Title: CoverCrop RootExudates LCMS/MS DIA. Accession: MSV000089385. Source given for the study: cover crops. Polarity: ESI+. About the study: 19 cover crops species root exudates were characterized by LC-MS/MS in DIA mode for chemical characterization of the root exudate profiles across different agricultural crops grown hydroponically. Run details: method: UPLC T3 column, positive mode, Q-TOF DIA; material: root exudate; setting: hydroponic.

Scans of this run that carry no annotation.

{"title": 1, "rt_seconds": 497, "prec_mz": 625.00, "mz": [371.1838,411.1996,401.1729,337.1054,337.2357,201.0475,279.0941,84.9600,372.1862,412.2021,402.1760,493.2909,343.2322,429.2830,438.2254,497.3213,314.2845,91.0548,335.2191,333.2057,105.0701,339.1786,357.2034,328.2999,436.2107,479.3120,341.2100,119.0853,95.0862,107.0855,267.1774,326.2844,115.0548,282.2227,109.1016,280.2060], "RelativeIntensity": [100,81,64,31,22,20,19,18,17,15,15,13,10,10,10,9,9,9,8,8,8,8,8,8,7,7,7,7,6,6,6,6,6,6,6,6]}

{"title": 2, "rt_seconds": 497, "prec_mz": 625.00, "mz": [401.1734,371.1838,411.2000,337.2360,84.9604,201.0474,279.0944,402.1764,343.2300,337.1067,479.3115,372.1874,493.2916,339.1807,412.2042,495.2778,497.3209,438.2264,333.2047,314.2856,341.2097,429.2831,91.0547,335.2207,357.2050,326.2851,119.0856,497.2399,105.0701,328.3005,95.0856,248.2009,267.1755,152.0673,282.2220,280.2062], "RelativeIntensity": [100,82,80,32,25,24,24,24,22,20,18,18,17,16,16,15,13,12,12,12,12,12,11,11,11,10,10,10,10,10,9,9,8,8,8,8]}

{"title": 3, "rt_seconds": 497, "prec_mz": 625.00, "mz": [401.1734,411.2002,371.1839,479.3124,343.2270,337.2355,84.9601,279.0942,201.0469,402.1779,341.2095,339.1805,326.2844,495.2734,497.3220,493.2920,497.2349,328.3026,314.2854,429.2829,333.2043,91.0546,357.2037,495.3088,335.2200,412.2036,105.0710,438.2261,119.0865,480.3162,485.2548,477.2700,134.0609,267.1783,248.2022,337.1061], "RelativeIntensity": [100,61,51,36,31,30,29,27,26,22,20,19,17,17,17,17,16,15,14,14,14,13,13,13,12,12,11,11,10,10,10,10,10,10,10,10]}

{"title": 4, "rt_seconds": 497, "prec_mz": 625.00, "mz": [401.1733,479.3130,411.1999,343.2256,341.2088,279.0945,84.9598,495.2769,497.2370,201.0471,337.2349,371.1834,339.1800,497.3131,485.2533,402.1773,328.3000,326.2856,573.3051,480.3178,314.2854,493.2932,467.3116,210.0870,429.2853,333.2053,412.2037,134.0610,357.2043,91.0545,119.0860,152.0688,335.2212,331.1896,105.0701,477.2634], "RelativeIntensity": [100,77,68,62,40,40,38,37,37,36,32,32,28,27,24,23,21,21,20,20,20,19,18,17,17,17,16,16,16,16,15,15,15,15,14,14]}

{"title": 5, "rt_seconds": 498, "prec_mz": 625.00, "mz": [479.3129,411.1997,343.2254,401.1730,497.2380,341.2092,485.2524,279.0940,84.9599,201.0471,495.2729,467.3131,480.3177,339.1789,573.3026,210.0875,326.2852,328.3003,331.1909,337.2353,314.2853,152.0683,333.2047,497.3229,357.2041,335.2211,134.0608,248.2024,91.0539,267.1758,266.1917,105.0709,495.3092,412.2032,402.1784,493.2953], "RelativeIntensity": [100,69,65,54,49,48,39,38,37,36,31,28,27,26,23,22,21,21,20,20,20,19,19,18,18,17,17,16,15,15,15,15,15,14,14,13]}

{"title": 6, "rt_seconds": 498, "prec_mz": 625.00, "mz": [479.3126,411.1995,343.2247,497.2366,485.2517,341.2086,467.3116,495.2755,279.0937,84.9600,201.0466,401.1730,480.3152,331.1918,210.0865,573.3060,326.2845,267.1756,333.2051,152.0678,314.2852,436.2109,357.2029,497.3226,412.2030,91.0547,105.0702,328.3006,335.2183,134.0609,339.1786,315.1557,95.0859,496.2809,266.1902,282.2220], "RelativeIntensity": [100,77,57,57,51,49,42,38,38,36,34,28,28,26,25,24,22,22,20,19,18,18,18,18,18,17,17,16,16,15,15,14,13,13,13,12]}

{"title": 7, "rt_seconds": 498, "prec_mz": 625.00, "mz": [479.3138,411.1996,497.2369,485.2521,467.3127,343.2250,495.2786,341.2093,201.0470,84.9601,279.0935,210.0881,436.2109,331.1915,267.1740,480.3171,326.2846,233.1173,152.0690,315.1574,573.3063,91.0551,314.2848,357.2039,412.2044,497.3209,105.0699,134.0614,333.2048,328.3004,119.0863,266.1916,335.2190,95.0861,256.2076,131.0866], "RelativeIntensity": [100,95,68,65,54,51,49,46,39,39,36,36,35,29,28,27,23,23,22,21,21,21,21,20,20,20,18,18,18,17,16,16,16,16,15,15]}

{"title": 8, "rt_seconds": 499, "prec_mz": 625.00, "mz": [411.1993,497.2370,479.3118,485.2515,467.3112,436.2097,233.1182,267.1738,201.0463,279.0935,84.9600,495.2758,341.2082,210.0878,343.2246,315.1570,326.2847,331.1896,152.0685,418.1992,497.3199,91.0543,412.2026,357.2031,131.0843,335.2189,480.3161,134.0614,498.2417,332.2215,314.2854,105.0698,333.2037,486.2564,248.2023,573.3025], "RelativeIntensity": [100,74,66,52,51,47,45,43,42,42,39,36,35,35,33,29,28,25,23,21,20,19,19,19,19,19,18,18,18,17,17,17,16,15,15,15]}

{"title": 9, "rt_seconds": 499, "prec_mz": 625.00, "mz": [411.1997,497.2381,233.1181,436.2101,267.1736,479.3128,467.3128,279.0949,84.9602,485.2523,201.0468,418.2003,341.2101,210.0865,315.1580,326.2839,91.0547,331.1916,314.2847,343.2263,495.2687,105.0705,335.2200,131.0852,173.0968,437.2123,412.2021,134.0701,357.2033,162.0696,475.3237,495.3131,152.0709,333.2028,145.1014,119.0857], "RelativeIntensity": [100,74,72,65,57,44,42,40,40,39,37,32,31,30,27,25,22,22,21,21,21,20,19,19,18,18,18,17,17,17,17,16,16,16,16,16]}

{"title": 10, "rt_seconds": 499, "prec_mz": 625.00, "mz": [233.1176,411.1998,436.2100,497.2371,267.1730,84.9604,467.3123,201.0470,279.0934,418.1985,210.0867,315.1562,341.2073,479.3115,314.2850,173.0964,485.2517,91.0547,152.0687,162.0680,326.2849,437.2143,131.0855,335.2192,105.0702,328.2994,134.0620,159.0803,412.2028,497.3238,381.2614,498.2414,357.2041,423.1993,539.2103,145.1014], "RelativeIntensity": [100,84,72,72,54,45,43,42,39,37,34,27,26,24,24,23,22,22,21,20,20,20,19,19,19,18,18,18,18,18,18,17,17,17,16,16]}

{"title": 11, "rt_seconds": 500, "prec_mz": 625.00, "mz": [233.1177,497.2360,411.1999,436.2096,267.1740,84.9601,467.3117,279.0942,201.0471,418.1995,210.0870,381.2616,495.3073,341.2089,173.0962,91.0545,105.0705,162.0679,152.0674,314.2850,159.0804,134.0698,497.3232,326.2837,335.2201,234.1227,328.3013,174.1041,498.2413,133.0998,357.2020,315.1567,145.1012,539.2115,396.1802,115.0544], "RelativeIntensity": [100,64,63,59,40,38,38,38,37,32,31,29,24,24,24,22,21,21,20,20,20,19,18,18,17,17,16,16,16,16,16,16,15,15,15,15]}

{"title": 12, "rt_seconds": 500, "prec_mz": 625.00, "mz": [233.1179,497.2368,436.2099,411.2006,381.2615,279.0931,467.3122,84.9600,201.0471,210.0870,267.1736,341.2083,418.2002,495.3069,105.0706,162.0676,617.3319,91.0540,159.0806,314.2845,173.0969,497.3239,326.2853,381.1678,145.1017,498.2431,131.0862,328.3011,133.1014,234.1215,248.2022,335.2195,437.2140,119.0864,396.1786,333.2049], "RelativeIntensity": [100,68,49,49,40,37,37,37,37,34,31,28,28,27,21,20,19,19,19,18,18,17,17,17,17,16,16,16,16,16,15,15,15,15,15,14]}

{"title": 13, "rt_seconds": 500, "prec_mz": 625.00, "mz": [233.1178,497.2373,381.2626,279.0944,436.2097,84.9599,411.2001,201.0470,210.0871,341.2091,617.3322,467.3130,267.1748,495.3081,497.2894,105.0707,381.1687,91.0545,314.2852,326.2846,134.0693,173.0962,418.2008,159.0814,328.3007,119.0862,333.2047,145.1013,475.3250,162.0676,133.1011,335.2199,493.2924,498.2398,234.1217,282.2229], "RelativeIntensity": [100,87,57,54,54,52,51,47,44,43,42,41,32,32,29,27,27,26,26,25,24,23,23,22,22,21,21,21,19,19,19,19,19,18,18,18]}

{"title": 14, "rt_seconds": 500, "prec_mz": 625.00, "mz": [497.2371,233.1178,381.2617,436.2098,497.2917,617.3295,279.0938,84.9600,201.0465,341.2091,210.0867,411.1989,495.3077,467.3124,438.2247,314.2851,381.1673,326.2838,328.3003,105.0700,91.0545,498.2383,468.2373,159.0816,335.2192,290.2861,529.2756,493.2922,133.1008,115.0558,119.0860,267.1741,173.0967,282.2225,475.3218,437.2154], "RelativeIntensity": [100,74,51,51,51,50,49,49,46,44,43,39,39,31,28,26,24,23,22,22,21,20,20,20,20,19,19,19,18,18,18,18,18,18,18,17]}

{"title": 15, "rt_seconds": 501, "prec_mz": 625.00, "mz": [497.2372,497.2912,210.0875,438.2253,617.3304,436.2091,279.0945,84.9599,201.0470,529.2773,233.1174,341.2099,381.2602,495.3067,411.2000,351.1598,498.2400,467.3123,328.3004,493.2910,105.0700,314.2847,437.2200,282.2217,381.1685,267.1757,91.0552,468.2366,335.2198,119.0860,355.1897,357.2053,326.2861,333.2057,618.3343,95.0865], "RelativeIntensity": [100,53,49,46,46,46,45,44,44,41,38,38,34,32,27,25,24,22,20,19,19,19,19,18,18,18,18,17,17,17,16,16,16,16,16,14]}

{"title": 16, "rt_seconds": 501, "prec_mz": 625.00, "mz": [497.2368,438.2252,351.1595,210.0869,529.2777,497.2905,436.2099,279.0940,201.0470,84.9598,495.3067,341.2081,617.3290,498.2400,411.2005,439.2279,468.2364,343.2239,467.3116,233.1179,493.2906,105.0703,328.3000,329.1776,314.2851,282.2222,381.2615,355.1912,280.2066,335.2190,267.1747,152.0678,530.2805,91.0544,110.0343,119.0860], "RelativeIntensity": [100,78,58,49,45,41,36,31,30,30,29,26,24,23,20,20,17,17,16,16,16,16,16,15,15,15,15,15,14,14,13,12,12,12,12,12]}

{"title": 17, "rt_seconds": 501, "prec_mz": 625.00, "mz": [351.1590,438.2253,497.2372,529.2776,210.0870,436.2104,439.2286,497.2914,84.9602,279.0941,329.1751,201.0469,352.1626,498.2407,341.2103,343.2246,495.3067,530.2814,468.2361,411.2008,328.3003,617.3279,493.2917,267.1764,335.2193,282.2222,355.1919,91.0551,105.0701,280.2066,314.2847,110.0337,357.2040,326.2860,119.0861,397.1841], "RelativeIntensity": [100,96,83,49,42,27,25,23,22,22,21,21,20,19,18,16,16,14,14,12,12,12,11,11,10,10,10,9,9,9,9,9,9,8,8,8]}

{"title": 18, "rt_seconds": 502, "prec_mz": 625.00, "mz": [351.1578,438.2253,497.2370,529.2780,329.1756,352.1613,210.0866,439.2291,343.2243,498.2407,84.9600,279.0941,201.0470,436.2092,341.2094,497.2907,468.2360,530.2800,300.2878,411.1997,397.1849,267.1777,105.0711,328.3005,495.3069,327.1694,91.0554,280.2070,110.0343,314.2854,335.2202,445.2945,437.2079,152.0675,330.1781,333.2037], "RelativeIntensity": [100,72,44,25,25,22,21,18,11,11,10,10,10,10,9,9,7,7,7,6,6,6,5,5,5,5,5,5,5,5,5,5,5,4,4,4]}

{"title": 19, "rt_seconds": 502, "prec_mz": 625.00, "mz": [351.1574,438.2250,497.2369,329.1756,352.1612,439.2281,529.2770,210.0877,341.2093,279.0942,343.2255,201.0470,497.2906,498.2390,84.9598,327.1691,397.1833,330.1782,436.2108,267.1759,411.2013,300.2877,468.2356,530.2808,105.0706,311.1501,445.2941,412.3206,353.1657,328.2996,280.2059,110.0346,91.0547,335.2192,370.2383,398.2336], "RelativeIntensity": [100,51,27,24,21,14,13,12,7,7,7,6,6,6,6,5,5,4,4,4,4,4,4,3,3,3,3,3,3,3,3,3,3,3,3,3]}

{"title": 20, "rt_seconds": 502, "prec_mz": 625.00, "mz": [351.1573,438.2253,329.1758,352.1606,497.2373,439.2287,529.2780,210.0871,412.3208,341.2091,497.2917,327.1689,397.1833,279.0946,330.1790,201.0473,343.2232,84.9600,498.2402,300.2903,491.2844,353.1650,468.2366,105.0703,411.2014,445.2935,267.1748,91.0548,436.2108], "RelativeIntensity": [100,37,24,20,17,9,7,6,6,6,6,5,5,5,5,4,4,4,4,3,3,3,3,2,2,2,2,2,2]}

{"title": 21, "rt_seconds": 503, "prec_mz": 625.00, "mz": [351.1573,438.2253,329.1754,352.1606,497.2376,412.3210,439.2285,497.2916,341.2088,327.1686,397.1836,210.0872,330.1787,279.0945,491.2822,201.0472,529.2780,84.9600,413.3247,343.2245,105.0708,353.1660,351.3470,267.1762,498.2395,300.2899,173.0597,91.0546,445.2963,411.2008], "RelativeIntensity": [100,28,24,20,12,11,7,7,6,6,5,5,5,4,4,4,4,3,3,3,3,3,3,2,2,2,2,2,2,2]}

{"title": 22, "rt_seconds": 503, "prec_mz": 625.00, "mz": [351.1573,438.2253,329.1755,352.1611,412.3212,497.2906,497.2353,439.2295,341.2090,327.1692,491.2809,397.1843,330.1786,279.0947,413.3241,201.0477,84.9599,105.0698,164.0712,353.1656,210.0873,256.1702,343.2257,173.0599,351.3472,267.1759,91.0546,161.1333,498.2925,529.2781,463.2829,436.2104,320.2577,311.1611,497.2613], "RelativeIntensity": [100,23,23,20,13,8,7,6,6,6,5,5,4,4,4,4,4,4,4,3,3,3,3,3,2,2,2,2,2,2,2,2,2,2,2]}

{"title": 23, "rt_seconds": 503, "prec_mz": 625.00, "mz": [351.1572,329.1756,438.2251,352.1609,412.3212,497.2924,491.2812,497.2356,341.2089,327.1689,429.1897,164.0710,397.1837,256.1707,201.0466,279.0941,105.0700,439.2292,413.3243,84.9600,330.1786,173.0594,226.1082,414.2285,353.1657,161.1325,91.0547,463.2823,267.1762,343.2239,328.1884,436.2085,381.2606,210.0877,314.2854,152.0691], "RelativeIntensity": [100,23,20,20,17,10,7,7,7,6,6,5,5,5,5,5,5,5,5,5,4,4,3,3,3,3,3,3,3,3,3,3,3,2,2,2]}

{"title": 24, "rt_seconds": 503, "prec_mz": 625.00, "mz": [351.1570,429.1888,329.1756,412.3210,438.2257,352.1607,497.2944,256.1701,491.2812,164.0711,497.2374,341.2085,105.0703,279.0940,84.9601,173.0597,201.0467,397.1841,430.1918,381.2600,327.1688,226.1088,413.3248,436.2095,439.2278,573.3013,414.2285,161.1329,91.0545,267.1766,152.0675,182.0826,330.1796,386.2342,463.2856,328.1923], "RelativeIntensity": [100,30,23,21,21,20,12,10,10,10,10,8,8,8,8,8,7,7,6,6,6,6,6,5,5,5,5,5,5,4,4,4,4,4,4,4]}

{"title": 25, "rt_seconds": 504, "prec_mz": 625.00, "mz": [429.1886,351.1574,430.1927,412.3208,573.3038,329.1757,438.2258,256.1701,173.0598,352.1603,497.2369,381.2611,279.0943,201.0469,164.0712,84.9597,491.2822,105.0700,497.2887,341.2083,226.1082,267.1755,152.0680,436.2097,414.2296,161.1328,397.1836,91.0552,210.0867,328.1904,282.2217,413.3238,574.3076,105.0339,119.0861,418.1992], "RelativeIntensity": [100,70,24,17,17,17,15,15,14,13,13,12,11,11,11,10,10,10,7,7,7,7,6,6,6,6,6,5,5,5,5,5,5,5,5,5]}

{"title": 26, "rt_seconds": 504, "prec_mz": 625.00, "mz": [429.1888,430.1922,573.3037,351.1580,173.0598,497.2368,381.2619,256.1704,279.0946,201.0473,84.9600,412.3212,574.3080,105.0701,105.0338,431.1957,438.2262,329.1772,164.0705,491.2820,341.2113,210.0878,152.0718,267.1762,91.0541,328.3007,282.2215,135.0815,270.2223,352.1611,280.2058,436.2096,134.0605,133.0996,119.0865,414.2268], "RelativeIntensity": [100,23,14,14,12,8,8,7,6,6,5,4,4,4,4,4,4,4,3,3,3,3,3,3,3,3,3,2,2,2,2,2,2,2,2,2]}

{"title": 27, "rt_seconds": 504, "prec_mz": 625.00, "mz": [429.1883,430.1918,573.3030,173.0596,497.2368,381.2608,105.0340,574.3070,84.9600,201.0468,279.0934,431.1948,351.1585,256.1697,429.3982,420.2157,425.2863,135.0809,105.0703,210.0872,282.2224,152.0688], "RelativeIntensity": [100,23,13,10,6,5,4,4,4,4,4,4,4,3,3,3,2,2,2,2,2,2]}

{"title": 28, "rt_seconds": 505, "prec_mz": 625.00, "mz": [429.1884,430.1924,573.3035,173.0602,497.2364,105.0337,420.2142,574.3059,429.3981,431.1951,279.0943,381.2613,337.1649,201.0465,84.9599,425.2874,135.0813,210.0866], "RelativeIntensity": [100,23,11,10,6,4,4,3,3,3,3,3,3,3,3,2,2,2]}

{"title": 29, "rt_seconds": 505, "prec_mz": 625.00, "mz": [429.1883,430.1916,497.2357,420.2136,173.0597,573.3033,337.1652,210.0873,105.0339,431.1947,84.9600,279.0933,201.0471,429.3978,621.4188,425.2865,421.2185,498.2402,270.1497,574.3074,135.0809], "RelativeIntensity": [100,23,10,10,9,8,7,5,4,4,3,3,3,3,3,3,2,2,2,2,2]}

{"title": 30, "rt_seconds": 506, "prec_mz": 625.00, "mz": [429.1887,430.1922,497.2364,420.2149,337.1659,173.0600,210.0871,573.3043,621.4175,329.2105,279.0941,421.2192,201.0472,84.9601,498.2388,105.0341,270.1502,431.1957,425.2866,315.1859,429.3984,135.0811,332.2231,351.1815,110.0342,152.0694,292.1316,338.1712,328.3003,574.3082,250.1603,91.0554], "RelativeIntensity": [100,23,18,16,11,10,9,7,6,6,5,4,4,4,4,4,4,3,3,3,3,2,2,2,2,2,2,2,2,2,2,2]}

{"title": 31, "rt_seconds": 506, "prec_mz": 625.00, "mz": [429.1888,497.2364,420.2150,430.1919,210.0869,329.2090,337.1646,621.4178,173.0595,498.2395,279.0936,84.9602,201.0468,421.2177,110.0347,270.1494,573.3045,105.0339,351.1803,250.1593,292.1334,311.1497,431.1955,328.2999,105.0708,622.4233,330.2126,152.0705,282.2216,425.2878,309.1315,437.2140,381.2625,319.1540,291.1604,335.2193], "RelativeIntensity": [100,36,23,22,18,16,14,11,10,9,7,7,6,6,5,5,5,4,4,4,4,4,4,3,3,3,3,3,3,3,3,3,3,3,3,3]}

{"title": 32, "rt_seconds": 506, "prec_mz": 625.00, "mz": [429.1886,497.2364,329.2092,210.0867,420.2148,430.1919,621.4180,337.1651,498.2403,84.9602,617.3297,279.0938,201.0471,173.0602,250.1599,110.0343,351.1805,330.2128,421.2193,311.1467,622.4213,309.1307,319.1543,328.3005,123.0419,270.1498,91.0540,105.0702,211.0925,381.2621,105.0343,327.1943,319.2268,335.2183,321.2419,282.2227], "RelativeIntensity": [100,61,40,33,25,23,20,17,14,11,11,10,10,10,9,8,8,7,6,6,6,5,5,5,5,5,5,5,5,4,4,4,4,4,4,4]}

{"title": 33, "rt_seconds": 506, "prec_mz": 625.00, "mz": [429.1882,497.2354,329.2086,210.0864,621.4178,617.3297,430.1920,420.2142,498.2387,279.0928,337.1657,201.0468,84.9599,330.2119,250.1596,173.0599,351.1801,618.3334,622.4222,110.0343,327.1922,311.1469,91.0550,309.1313,319.1553,221.1201,290.2860,328.2998,282.2216,123.0425,105.0341,321.2403,319.2251,421.2175,109.1015,95.0859], "RelativeIntensity": [100,62,54,31,24,24,23,16,14,11,11,11,10,9,9,9,9,8,7,7,7,6,5,5,5,5,5,5,4,4,4,4,4,4,4,4]}

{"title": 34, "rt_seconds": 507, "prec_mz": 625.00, "mz": [429.1884,497.2361,329.2090,617.3303,430.1918,210.0867,621.4178,173.0599,618.3348,498.2385,250.1595,84.9601,330.2128,201.0470,327.1922,420.2150,279.0934,622.4219,105.0339,351.1809,110.0339,337.1677,221.1206,309.1313,436.2087,311.1472,431.1958,319.1548,423.2009,290.2859,105.0702,321.2401,280.2071,152.0673,328.3005,282.2223], "RelativeIntensity": [100,38,38,27,23,20,19,9,9,9,8,8,8,7,7,7,6,6,5,5,5,4,4,4,4,4,4,3,3,3,3,3,3,3,3,3]}

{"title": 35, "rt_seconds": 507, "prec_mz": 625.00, "mz": [429.1888,617.3303,430.1925,329.2091,497.2367,621.4185,173.0598,210.0867,618.3333,105.0343,279.0940,327.1924,250.1590,622.4219,498.2394,201.0471,84.9599,431.1946,330.2121,423.1982,436.2090,355.1903,221.1202,135.0811,351.1801,429.3985,110.0341,105.0702,311.1493,420.2148,619.3350], "RelativeIntensity": [100,24,22,21,20,15,10,10,8,5,5,5,4,4,4,4,4,4,4,4,3,3,3,3,3,3,2,2,2,2,2]}

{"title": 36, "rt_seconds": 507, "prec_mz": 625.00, "mz": [429.1886,430.1923,617.3298,621.4185,497.2366,329.2085,173.0598,423.1986,618.3334,210.0866,105.0339,515.2631,327.1931,622.4220,250.1593,84.9600,431.1956,201.0470,279.0939,429.3981,436.2090,355.1892,498.2405,135.0812,343.1541,353.1737], "RelativeIntensity": [100,23,19,13,11,11,10,6,6,5,5,4,4,4,4,3,3,3,3,3,3,3,2,2,2,2]}

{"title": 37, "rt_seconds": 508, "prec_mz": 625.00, "mz": [429.1886,430.1919,617.3298,621.4181,423.1993,173.0599,497.2365,515.2630,329.2086,105.0338,618.3329,622.4219,429.3985,431.1946,250.1597,210.0870,353.1723,201.0474,436.2095,327.1927,279.0942,84.9598,424.2023,135.0816,355.1889], "RelativeIntensity": [100,24,15,14,13,11,7,6,6,5,5,4,3,3,3,3,3,3,3,3,3,3,3,2,2]}

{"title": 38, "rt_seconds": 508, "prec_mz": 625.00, "mz": [429.1888,423.1995,430.1923,621.4184,617.3298,173.0601,515.2636,497.2370,424.2026,622.4218,105.0338,353.1724,618.3335,279.0946,431.1962,429.3985,329.2089,201.0472,516.2691,84.9597,436.2100,250.1587,210.0869,355.1897,327.1935,425.2898,135.0810], "RelativeIntensity": [100,26,23,17,12,11,10,6,6,5,5,4,4,3,3,3,3,3,3,3,3,3,2,2,2,2,2]}

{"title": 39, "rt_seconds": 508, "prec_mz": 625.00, "mz": [429.1885,423.1990,621.4180,430.1920,515.2626,424.2025,173.0597,617.3302,622.4219,353.1725,497.2368,105.0336,516.2664,203.1072,279.0934,425.2873,201.0464,84.9600,210.0867,431.1941,477.2964,429.3983,618.3346,250.1595,425.2068,175.1127,436.2087,135.0807,493.2919,327.1939,491.2808,355.1868], "RelativeIntensity": [100,57,26,22,15,12,10,9,8,7,6,5,4,4,4,4,4,3,3,3,3,3,3,2,2,2,2,2,2,2,2,2]}

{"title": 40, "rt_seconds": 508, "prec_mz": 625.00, "mz": [423.1993,429.1889,621.4190,424.2029,430.1920,515.2640,622.4222,353.1730,173.0598,203.1065,497.2380,210.0869,425.2084,425.2884,617.3312,201.0473,279.0945,516.2670,477.2968,84.9601,105.0340,175.1135,277.1448,431.1960,333.2058,469.3128,250.1596,423.4077,282.2224,276.1028,91.0548,256.1706,491.2793,105.0701,355.1888,110.0342], "RelativeIntensity": [100,79,33,21,16,16,11,10,8,7,6,6,5,5,5,5,4,4,4,4,4,3,3,3,3,3,3,3,2,2,2,2,2,2,2,2]}
